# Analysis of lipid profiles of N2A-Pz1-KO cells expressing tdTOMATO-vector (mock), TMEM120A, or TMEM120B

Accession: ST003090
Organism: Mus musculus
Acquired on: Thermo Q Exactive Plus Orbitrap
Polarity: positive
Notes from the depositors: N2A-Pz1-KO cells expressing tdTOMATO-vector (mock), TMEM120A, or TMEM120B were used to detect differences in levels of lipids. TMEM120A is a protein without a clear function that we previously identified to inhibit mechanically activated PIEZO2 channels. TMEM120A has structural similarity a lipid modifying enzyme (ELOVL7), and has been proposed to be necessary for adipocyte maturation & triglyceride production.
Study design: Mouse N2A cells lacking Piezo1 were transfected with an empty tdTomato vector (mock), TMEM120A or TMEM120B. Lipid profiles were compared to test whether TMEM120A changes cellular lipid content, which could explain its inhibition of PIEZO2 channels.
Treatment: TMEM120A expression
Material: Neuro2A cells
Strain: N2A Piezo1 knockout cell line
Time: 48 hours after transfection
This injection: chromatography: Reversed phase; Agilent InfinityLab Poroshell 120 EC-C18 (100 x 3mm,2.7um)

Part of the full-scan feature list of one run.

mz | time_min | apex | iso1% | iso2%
791.5613 | 12.61 | 4.1e5 | - | -
321.2782 | 12.61 | 2.6e5 | 24 | -
614.3813 | 12.61 | 2.2e5 | - | -
828.5580 | 12.61 | 1.9e5 | 53 | -
748.5103 | 12.61 | 1.6e5 | - | -
819.5116 | 12.61 | 1.2e5 | - | -
401.3408 | 12.61 | 1.1e5 | - | -
829.5390 | 12.61 | 1.0e5 | - | -
935.5457 | 12.61 | 8.9e4 | - | -
487.3750 | 12.61 | 1.8e5 | - | -
720.5162 | 12.61 | 1.7e5 | - | -
432.1815 | 12.61 | 1.7e5 | - | -
395.3989 | 12.61 | 1.5e5 | - | -
510.4511 | 12.61 | 1.3e5 | - | -
737.4223 | 12.61 | 1.2e5 | - | -
955.5934 | 12.61 | 1.0e5 | - | -
464.4456 | 12.61 | 9.0e4 | - | -
433.3301 | 12.62 | 3.9e5 | - | -
383.3301 | 12.62 | 3.8e5 | 37 | -
629.4598 | 12.62 | 1.1e5 | - | -
492.4768 | 12.62 | 9.3e4 | - | -
615.6025 | 12.62 | 9.0e4 | - | -
664.4903 | 12.63 | 6.2e5 | 44 | 14
630.4460 | 12.63 | 4.1e5 | 37 | -
399.3462 | 12.63 | 2.3e5 | - | -
388.3203 | 12.63 | 1.9e5 | 33 | -
566.5135 | 12.63 | 1.5e5 | 38 | -
699.9261 | 12.63 | 1.3e5 | - | -
814.5582 | 12.63 | 1.3e5 | - | -
443.3874 | 12.63 | 1.3e5 | - | -
821.6083 | 12.63 | 1.0e5 | - | -
647.4637 | 12.63 | 1.0e5 | - | -
462.4298 | 12.63 | 9.7e4 | - | -
841.5774 | 12.63 | 9.2e4 | - | -
795.5823 | 12.63 | 9.2e4 | - | -
716.5209 | 12.64 | 3.3e5 | - | -
552.4975 | 12.64 | 3.2e5 | 39 | -
954.5896 | 12.64 | 1.4e5 | - | -
614.8831 | 12.64 | 1.4e5 | - | -
891.5770 | 12.64 | 1.3e5 | - | -
589.5182 | 12.64 | 1.3e5 | 38 | -
379.3563 | 12.64 | 1.3e5 | - | -
604.3865 | 12.64 | 1.2e5 | - | -
461.3981 | 12.65 | 4.3e5 | 35 | -
811.5303 | 12.65 | 3.9e5 | - | -
931.5925 | 12.65 | 1.6e5 | - | -
669.4457 | 12.65 | 1.0e5 | - | -
738.5630 | 12.66 | 5.9e5 | - | -
431.1781 | 12.66 | 4.8e5 | - | -
845.5523 | 12.66 | 3.8e5 | 50 | -
434.3337 | 12.66 | 1.5e5 | - | -
821.5523 | 12.66 | 1.2e5 | - | -
862.5779 | 12.66 | 1.0e5 | - | -
740.5689 | 12.66 | 8.5e4 | - | -
739.5253 | 12.67 | 3.7e5 | - | -
610.4704 | 12.67 | 3.3e5 | - | -
862.5510 | 12.67 | 2.4e5 | - | -
585.5234 | 12.67 | 1.6e5 | 36 | -
862.6516 | 12.67 | 1.0e5 | - | -
601.5183 | 12.68 | 7.4e5 | - | -
883.5297 | 12.68 | 3.1e5 | - | -
400.3495 | 12.68 | 9.8e4 | - | -
739.5662 | 12.68 | 3.0e5 | - | -
666.6023 | 12.68 | 2.7e5 | 46 | -
724.5433 | 12.68 | 2.6e5 | 27 | -
828.5353 | 12.68 | 1.9e5 | - | -
369.2757 | 12.68 | 9.9e4 | - | -
839.5470 | 12.69 | 3.3e5 | - | -
738.4902 | 12.69 | 9.3e4 | - | -
566.4172 | 12.70 | 5.5e5 | 37 | -
778.5576 | 12.70 | 1.6e5 | - | -
741.5457 | 12.70 | 1.1e5 | - | -
522.3548 | 12.70 | 1.0e5 | - | -
723.5160 | 12.70 | 9.1e4 | - | -
723.5396 | 12.71 | 6.1e5 | - | -
522.4639 | 12.71 | 3.2e5 | - | -
602.5217 | 12.71 | 3.0e5 | - | -
314.3046 | 12.71 | 1.4e5 | - | -
774.5260 | 12.71 | 1.3e5 | - | -
566.9117 | 12.71 | 1.2e5 | - | -
810.5261 | 12.72 | 5.6e5 | - | -
536.4795 | 12.72 | 4.3e5 | 32 | -
893.5497 | 12.72 | 1.4e5 | - | -
871.5681 | 12.73 | 6.7e5 | 53 | 17
740.5429 | 12.73 | 2.7e5 | - | -
395.3489 | 12.73 | 1.9e5 | - | -
533.3553 | 12.73 | 1.8e5 | 60 | -
717.5243 | 12.73 | 1.7e5 | - | -
916.5894 | 12.73 | 1.3e5 | 56 | -
794.5318 | 12.73 | 1.2e5 | 68 | -
870.5961 | 12.73 | 1.1e5 | - | -
1067.7093 | 12.73 | 9.4e4 | - | -
390.3934 | 12.74 | 4.3e5 | 26 | -
808.5583 | 12.74 | 3.9e5 | - | -
373.3669 | 12.74 | 3.7e5 | - | -
435.3590 | 12.74 | 3.5e5 | - | -
690.5059 | 12.74 | 3.5e5 | 42 | -
347.2937 | 12.74 | 2.8e5 | - | -
611.5386 | 12.74 | 2.6e5 | 47 | -
677.5596 | 12.74 | 2.1e5 | - | -
1087.6847 | 12.74 | 1.6e5 | 74 | -
344.2940 | 12.74 | 1.5e5 | - | -
746.5314 | 12.74 | 1.3e5 | 49 | -
508.5082 | 12.74 | 1.0e5 | - | -
501.3891 | 12.74 | 9.2e4 | - | -
635.4830 | 12.74 | 3.6e5 | 20 | -
736.5113 | 12.74 | 1.1e5 | - | -
957.6085 | 12.74 | 1.1e5 | - | -
889.5970 | 12.74 | 1.1e5 | - | -
636.4586 | 12.74 | 8.4e4 | - | -
786.5266 | 12.75 | 6.4e5 | 47 | -
728.5217 | 12.75 | 5.2e5 | 43 | -
804.6100 | 12.75 | 1.5e5 | - | -
840.5942 | 12.75 | 1.3e5 | - | -
568.3574 | 12.76 | 1.4e5 | 75 | -
423.3614 | 12.76 | 1.2e5 | - | -
436.3623 | 12.76 | 1.2e5 | - | -
552.5070 | 12.76 | 9.6e4 | - | -
784.5086 | 12.77 | 8.2e5 | 51 | -
1065.7027 | 12.77 | 3.8e5 | 59 | -
854.5536 | 12.77 | 1.5e5 | - | -
1024.6765 | 12.77 | 1.1e5 | - | -
509.4920 | 12.77 | 9.4e4 | - | -
771.5132 | 12.78 | 7.5e5 | 44 | -
818.5891 | 12.78 | 3.9e5 | - | -
956.6056 | 12.78 | 1.7e5 | - | -
1135.7083 | 12.78 | 1.2e5 | 84 | -
685.5499 | 12.79 | 4.2e5 | 44 | -
708.5523 | 12.79 | 2.9e5 | 39 | -
532.4717 | 12.79 | 2.0e5 | - | -
888.5935 | 12.79 | 2.0e5 | - | -
791.6253 | 12.79 | 1.5e5 | 53 | -
823.2957 | 12.79 | 1.3e5 | - | -
369.3508 | 12.79 | 1.2e5 | - | -
738.6462 | 12.79 | 1.0e5 | 67 | -
796.5642 | 12.79 | 9.0e4 | - | -
823.5459 | 12.79 | 8.8e4 | - | -
385.4144 | 12.79 | 8.5e4 | - | -
365.3043 | 12.79 | 8.4e4 | - | -
765.5822 | 12.80 | 3.6e5 | - | -
520.3991 | 12.80 | 2.6e5 | 40 | -
711.5398 | 12.80 | 1.7e5 | 54 | -
783.5472 | 12.80 | 1.7e5 | 43 | -
933.5445 | 12.80 | 1.4e5 | 65 | -
374.3703 | 12.80 | 1.2e5 | - | -
836.6362 | 12.80 | 1.2e5 | - | -
323.2938 | 12.80 | 1.1e5 | - | -
652.4475 | 12.81 | 1.7e5 | 34 | -
764.5066 | 12.81 | 1.5e5 | - | -
692.5680 | 12.81 | 1.3e5 | - | -
786.5614 | 12.81 | 8.7e4 | - | -
829.5818 | 12.81 | 1.3e5 | - | -
868.5895 | 12.82 | 6.9e5 | - | -
805.6418 | 12.82 | 1.2e5 | - | -
708.5335 | 12.82 | 1.1e5 | - | -
492.4404 | 12.83 | 5.2e5 | 34 | -
801.5498 | 12.83 | 4.7e5 | 52 | -
776.2953 | 12.83 | 3.6e5 | 33 | -
651.5337 | 12.83 | 2.7e5 | - | -
594.9432 | 12.83 | 1.8e5 | - | -
638.4327 | 12.83 | 1.7e5 | - | -
534.4874 | 12.83 | 1.3e5 | - | -
824.5436 | 12.83 | 1.0e5 | - | -
834.5781 | 12.83 | 9.6e4 | - | -
865.5694 | 12.84 | 7.5e5 | - | -
890.5729 | 12.84 | 2.8e5 | - | -
800.5913 | 12.84 | 8.7e4 | - | -
352.3202 | 12.84 | 8.6e4 | - | -
764.5785 | 12.85 | 7.9e5 | - | -
794.5527 | 12.85 | 7.2e5 | 49 | -
704.2378 | 12.85 | 2.5e5 | 40 | -
717.9244 | 12.85 | 1.5e5 | 71 | -
536.6123 | 12.85 | 9.8e4 | - | -
551.3278 | 12.86 | 2.0e5 | - | -
692.6178 | 12.86 | 1.4e5 | 49 | -
714.5043 | 12.86 | 1.3e5 | - | -
931.5263 | 12.86 | 1.1e5 | - | -
850.6519 | 12.86 | 1.1e5 | - | -
803.5587 | 12.86 | 9.5e4 | - | -
855.5567 | 12.86 | 9.4e4 | - | -
897.5852 | 12.86 | 8.7e4 | - | -
929.5928 | 12.87 | 5.0e5 | - | -
508.4718 | 12.87 | 2.4e5 | - | -
652.5372 | 12.87 | 1.3e5 | - | -
892.3030 | 12.87 | 1.1e5 | - | -
697.9290 | 12.87 | 9.8e4 | 92 | -
869.5929 | 12.87 | 3.7e5 | - | -
588.4826 | 12.87 | 3.2e5 | - | -
432.4040 | 12.87 | 1.9e5 | - | -
721.2642 | 12.87 | 1.2e5 | - | -
727.5736 | 12.87 | 9.2e4 | - | -
366.3723 | 12.88 | 5.9e5 | - | -
833.5719 | 12.88 | 4.7e5 | - | -
469.3645 | 12.88 | 2.6e5 | - | -
698.5554 | 12.88 | 1.5e5 | - | -
988.6833 | 12.88 | 9.0e4 | - | -
324.2162 | 12.88 | 8.9e4 | - | -
925.5187 | 12.88 | 8.6e4 | - | -
891.2998 | 12.89 | 1.9e5 | - | -
751.5478 | 12.89 | 1.4e5 | - | -
415.3774 | 12.89 | 1.1e5 | - | -
520.4717 | 12.89 | 1.1e5 | - | -
367.3563 | 12.89 | 9.0e4 | - | -
658.5607 | 12.89 | 8.7e4 | - | -
330.3359 | 12.89 | 8.6e4 | - | -
876.5653 | 12.90 | 8.5e4 | - | -
367.3757 | 12.91 | 1.6e5 | - | -
604.5137 | 12.91 | 1.5e5 | - | -
735.5714 | 12.91 | 1.3e5 | - | -
616.5139 | 12.91 | 1.2e5 | - | -
427.3775 | 12.92 | 5.0e5 | - | -
341.3043 | 12.92 | 3.2e5 | 25 | -
615.5338 | 12.92 | 1.9e5 | 44 | -
526.4824 | 12.92 | 1.3e5 | - | -
470.3680 | 12.92 | 8.8e4 | - | -
752.5189 | 12.93 | 6.2e5 | - | -
668.6178 | 12.93 | 4.8e5 | 47 | 18
814.5481 | 12.93 | 3.3e5 | - | -
893.5924 | 12.93 | 2.4e5 | - | -
514.4824 | 12.93 | 2.4e5 | 51 | -
662.4745 | 12.93 | 2.1e5 | - | -
622.4797 | 12.93 | 1.8e5 | - | -
528.4980 | 12.93 | 1.7e5 | 52 | -
666.5327 | 12.93 | 1.7e5 | - | -
875.5633 | 12.93 | 1.5e5 | - | -
509.4753 | 12.93 | 1.1e5 | - | -
817.6413 | 12.93 | 1.0e5 | - | -
392.3879 | 12.93 | 9.9e4 | - | -
605.3944 | 12.93 | 4.4e5 | 78 | -
1154.7487 | 12.93 | 1.9e5 | 69 | -
918.6856 | 12.93 | 1.7e5 | 80 | -
639.6107 | 12.93 | 1.4e5 | - | -
719.5677 | 12.93 | 1.3e5 | - | -
552.5062 | 12.94 | 4.3e5 | - | -
823.5678 | 12.94 | 3.9e5 | - | -
913.5797 | 12.94 | 3.6e5 | 53 | -
820.5682 | 12.94 | 3.2e5 | - | -
708.4382 | 12.94 | 2.0e5 | - | -
412.4141 | 12.94 | 1.3e5 | - | -
805.6051 | 12.94 | 1.2e5 | - | -
648.5400 | 12.94 | 9.9e4 | - | -
792.3100 | 12.94 | 8.6e4 | - | -
862.6234 | 12.95 | 6.2e5 | 52 | -
858.5240 | 12.95 | 5.9e5 | - | -
734.5678 | 12.95 | 2.9e5 | - | -
851.5616 | 12.95 | 2.5e5 | 40 | -
759.5513 | 12.95 | 2.4e5 | 59 | -
935.5613 | 12.95 | 2.4e5 | 46 | -
385.3456 | 12.95 | 9.5e4 | - | -
1138.7534 | 12.95 | 9.4e4 | - | -
779.5690 | 12.95 | 9.0e4 | - | -
444.4040 | 12.96 | 6.0e5 | 28 | -
653.5493 | 12.96 | 4.7e5 | 51 | -
733.5466 | 12.96 | 4.7e5 | - | -
668.5120 | 12.96 | 2.4e5 | - | -
472.4354 | 12.96 | 2.4e5 | - | -
616.3851 | 12.96 | 1.4e5 | - | -
531.4071 | 12.96 | 1.3e5 | - | -
589.4861 | 12.96 | 1.2e5 | - | -
413.3618 | 12.96 | 1.0e5 | - | -
614.5709 | 12.96 | 1.0e5 | - | -
496.4717 | 12.96 | 9.3e4 | - | -
458.4196 | 12.97 | 4.8e5 | 35 | -
340.3204 | 12.97 | 3.3e5 | - | -
862.5575 | 12.97 | 1.2e5 | - | -
715.5735 | 12.98 | 3.2e5 | 40 | -
778.5655 | 12.98 | 2.4e5 | - | -
441.3932 | 12.98 | 1.4e5 | - | -
440.4091 | 12.98 | 1.3e5 | - | -
790.5939 | 12.99 | 3.8e5 | 53 | -
649.4792 | 12.99 | 2.8e5 | - | -
834.5256 | 12.99 | 2.5e5 | 50 | -
709.5364 | 12.99 | 2.4e5 | 39 | -
367.3200 | 12.99 | 2.2e5 | - | -
428.3808 | 12.99 | 1.7e5 | - | -
736.4899 | 12.99 | 1.3e5 | - | -
741.5421 | 12.99 | 1.2e5 | - | -
796.5468 | 12.99 | 9.0e4 | - | -
638.6072 | 13.00 | 2.7e5 | - | -
850.5580 | 13.00 | 2.6e5 | - | -
712.4895 | 13.00 | 2.3e5 | 50 | -
824.5716 | 13.00 | 2.2e5 | - | -
563.5391 | 13.00 | 2.1e5 | - | -
591.5336 | 13.00 | 2.0e5 | - | -
613.5672 | 13.00 | 1.8e5 | - | -
390.3358 | 13.00 | 1.6e5 | - | -
800.5455 | 13.00 | 1.6e5 | - | -
821.5713 | 13.00 | 1.5e5 | - | -
772.5471 | 13.00 | 1.3e5 | - | -
591.9462 | 13.00 | 1.2e5 | - | -
470.4196 | 13.00 | 1.1e5 | - | -
919.6083 | 13.00 | 9.8e4 | - | -
719.9415 | 13.00 | 5.9e5 | 77 | -
548.4666 | 13.00 | 5.9e5 | 43 | -
571.5674 | 13.00 | 4.0e5 | - | -
826.5585 | 13.00 | 2.3e5 | - | -
671.4606 | 13.00 | 2.2e5 | - | -
469.3281 | 13.00 | 1.7e5 | - | -
606.3977 | 13.00 | 1.6e5 | - | -
791.5507 | 13.00 | 1.6e5 | - | -
864.6301 | 13.00 | 1.1e5 | - | -
670.4668 | 13.00 | 1.1e5 | - | -
614.4978 | 13.01 | 2.3e5 | 40 | -
778.5951 | 13.01 | 2.2e5 | - | -
812.5794 | 13.01 | 1.4e5 | - | -
426.3650 | 13.01 | 1.3e5 | - | -
611.5597 | 13.01 | 9.8e4 | - | -
868.6254 | 13.02 | 5.1e5 | 50 | -
753.5222 | 13.02 | 3.1e5 | - | -
512.4667 | 13.02 | 1.3e5 | - | -
781.5757 | 13.02 | 1.3e5 | - | -
553.5092 | 13.02 | 1.0e5 | - | -
831.6569 | 13.02 | 1.0e5 | - | -
776.5416 | 13.03 | 7.1e5 | 56 | -
856.5668 | 13.03 | 4.7e5 | 51 | -
732.9491 | 13.03 | 3.8e5 | 76 | -
618.4020 | 13.03 | 1.5e5 | - | -
552.6344 | 13.03 | 1.4e5 | - | -
856.5889 | 13.04 | 2.7e5 | - | -
689.4939 | 13.04 | 2.7e5 | - | -
740.5192 | 13.04 | 1.9e5 | 60 | -
811.6231 | 13.04 | 1.7e5 | - | -
697.4777 | 13.04 | 1.4e5 | - | -
621.9731 | 13.04 | 1.2e5 | - | -
592.5370 | 13.04 | 1.1e5 | - | -
675.4946 | 13.05 | 3.0e5 | - | -
780.5729 | 13.05 | 2.5e5 | - | -
841.5663 | 13.05 | 2.5e5 | - | -
309.3145 | 13.05 | 8.9e4 | - | -
849.5833 | 13.06 | 4.4e5 | - | -
803.5785 | 13.06 | 3.3e5 | - | -
785.5675 | 13.06 | 2.1e5 | - | -
573.6073 | 13.06 | 1.6e5 | - | -
897.5837 | 13.06 | 1.4e5 | - | -
356.3515 | 13.06 | 1.2e5 | - | -
398.3410 | 13.06 | 1.2e5 | - | -
632.2756 | 13.06 | 1.1e5 | - | -
547.3774 | 13.06 | 1.1e5 | - | -
763.6020 | 13.06 | 1.1e5 | - | -
827.5619 | 13.06 | 9.8e4 | - | -
713.9410 | 13.06 | 8.4e4 | - | -
688.4904 | 13.06 | 6.1e5 | - | -
860.5399 | 13.06 | 4.0e5 | 68 | -
810.6188 | 13.06 | 2.9e5 | - | -
692.5481 | 13.06 | 2.1e5 | - | -
714.4424 | 13.06 | 1.3e5 | - | -
788.5048 | 13.06 | 1.1e5 | - | -
367.3351 | 13.06 | 9.6e4 | - | -
425.3616 | 13.07 | 4.2e5 | - | -
589.5544 | 13.07 | 2.1e5 | 42 | -
819.5922 | 13.07 | 2.0e5 | - | -
656.4876 | 13.07 | 1.4e5 | - | -
676.4986 | 13.07 | 1.2e5 | - | -
815.5247 | 13.07 | 1.1e5 | - | -
426.4296 | 13.07 | 8.9e4 | - | -
694.6334 | 13.08 | 3.2e5 | - | -
572.5027 | 13.08 | 2.3e5 | - | -
618.5529 | 13.08 | 1.6e5 | - | -
891.6135 | 13.08 | 1.3e5 | - | -
914.6084 | 13.08 | 9.7e4 | - | -
894.6052 | 13.09 | 4.9e5 | 73 | -
381.3719 | 13.09 | 2.3e5 | - | -
837.5920 | 13.09 | 2.3e5 | - | -
850.5870 | 13.09 | 2.2e5 | 42 | -
737.6021 | 13.09 | 2.1e5 | - | -
792.5545 | 13.09 | 1.0e5 | - | -
825.5602 | 13.09 | 9.0e4 | - | -
625.9673 | 13.09 | 9.0e4 | - | -
912.5638 | 13.10 | 5.4e5 | - | -
613.5545 | 13.10 | 3.8e5 | 62 | -
776.5787 | 13.10 | 3.4e5 | 61 | -
716.5456 | 13.10 | 1.9e5 | 96 | -
870.6324 | 13.10 | 1.1e5 | - | -
650.0042 | 13.10 | 1.0e5 | - | -
790.6774 | 13.10 | 8.6e4 | - | -
617.5492 | 13.11 | 3.8e5 | - | -
890.6093 | 13.11 | 2.7e5 | - | -
822.5630 | 13.12 | 1.9e5 | - | -
763.5098 | 13.12 | 1.1e5 | - | -
744.4920 | 13.12 | 1.0e5 | - | -
769.0445 | 13.12 | 9.5e4 | - | -
399.3825 | 13.12 | 8.6e4 | - | -
691.5459 | 13.13 | 6.9e5 | - | -
718.0286 | 13.13 | 3.5e5 | - | -
580.5375 | 13.13 | 2.3e5 | - | -
764.5906 | 13.13 | 2.1e5 | - | -
918.6050 | 13.13 | 1.5e5 | - | -
735.5520 | 13.13 | 1.1e5 | - | -
653.9986 | 13.13 | 9.1e4 | - | -
382.3751 | 13.13 | 8.6e4 | - | -
793.6412 | 13.13 | 3.6e5 | 58 | -
710.5488 | 13.13 | 3.1e5 | - | -
716.0456 | 13.13 | 2.9e5 | - | -
877.5785 | 13.13 | 2.1e5 | - | -
802.5343 | 13.13 | 1.5e5 | - | -
396.4191 | 13.13 | 1.2e5 | - | -
751.5463 | 13.13 | 1.2e5 | - | -
895.5652 | 13.13 | 1.1e5 | - | -
383.3511 | 13.13 | 1.1e5 | - | -
357.3355 | 13.13 | 9.4e4 | - | -
